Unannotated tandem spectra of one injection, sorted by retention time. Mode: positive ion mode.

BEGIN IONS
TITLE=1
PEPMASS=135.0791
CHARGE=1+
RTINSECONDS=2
83.024 3
84.032 12
93.045 100
94.053 82
95.061 3
107.086 2
135.079 68
END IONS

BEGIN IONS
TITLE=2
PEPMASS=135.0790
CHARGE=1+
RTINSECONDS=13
56.037 2
83.024 3
84.032 12
93.045 100
94.053 83
95.061 3
135.079 66
END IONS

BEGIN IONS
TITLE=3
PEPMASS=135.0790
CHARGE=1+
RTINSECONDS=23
83.024 3
84.032 11
93.045 100
94.053 87
95.061 3
135.079 64
END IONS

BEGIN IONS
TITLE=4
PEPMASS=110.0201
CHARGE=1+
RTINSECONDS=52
56.965 11
67.055 4
70.013 2
72.937 2
77.999 6
79.018 19
81.070 3
82.065 3
86.006 4
87.004 100
88.004 2
88.023 12
96.009 12
END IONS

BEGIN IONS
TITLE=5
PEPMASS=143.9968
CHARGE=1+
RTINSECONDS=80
56.965 5
70.013 2
71.049 4
79.018 21
84.960 100
85.065 3
88.023 12
97.101 2
102.970 24
107.086 2
120.024 5
120.981 12
121.966 3
122.019 15
END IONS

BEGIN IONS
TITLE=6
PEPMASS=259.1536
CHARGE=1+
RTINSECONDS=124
95.086 27
97.065 71
101.060 24
111.081 65
127.075 25
139.075 41
159.117 27
163.112 33
177.128 48
187.112 26
205.123 88
223.133 100
241.143 34
259.151 93
END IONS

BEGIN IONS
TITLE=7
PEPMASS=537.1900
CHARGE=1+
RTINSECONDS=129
87.044 3
213.113 3
249.146 5
265.140 5
267.121 13
267.157 100
268.160 4
293.014 11
END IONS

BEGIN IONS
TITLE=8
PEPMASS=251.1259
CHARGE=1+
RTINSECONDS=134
81.070 6
83.086 5
84.081 9
85.065 8
93.070 5
95.086 7
99.044 8
107.086 5
109.065 6
111.081 5
123.117 5
126.092 5
175.112 6
251.126 100
END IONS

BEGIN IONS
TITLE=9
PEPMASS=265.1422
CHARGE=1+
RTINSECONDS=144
85.065 11
93.070 9
99.044 15
109.065 4
119.086 4
121.101 7
123.081 5
159.117 4
183.102 4
187.112 5
205.123 7
207.102 5
247.133 8
265.141 100
END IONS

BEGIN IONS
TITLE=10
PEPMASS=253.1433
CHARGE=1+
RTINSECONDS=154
85.065 45
95.049 48
95.086 52
107.086 56
109.065 84
125.060 49
127.075 49
135.081 65
175.112 79
189.127 48
209.118 100
217.123 63
235.133 55
253.142 59
END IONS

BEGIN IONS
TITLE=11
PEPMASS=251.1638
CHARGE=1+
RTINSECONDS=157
85.065 52
93.070 90
101.060 40
107.086 35
109.065 55
111.081 51
123.081 80
133.101 79
151.112 55
169.086 36
169.123 100
175.112 39
233.151 44
251.168 84
END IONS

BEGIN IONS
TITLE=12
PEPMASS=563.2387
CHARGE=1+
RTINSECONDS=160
87.044 4
123.044 11
163.039 4
167.070 4
205.047 5
227.060 11
245.069 36
263.081 21
301.095 100
307.152 6
309.167 4
319.106 53
319.140 4
563.236 13
END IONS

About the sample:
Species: Homo sapiens
Acquired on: Q Exactive
Material: anal region
Clinical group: healthy
Method: C18 positive ESI, Q Exactive
Extract: ethanol-water (9:1)
Data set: Amerindians UrbanizationGradient
Keywords: feces, urine, skin, urban
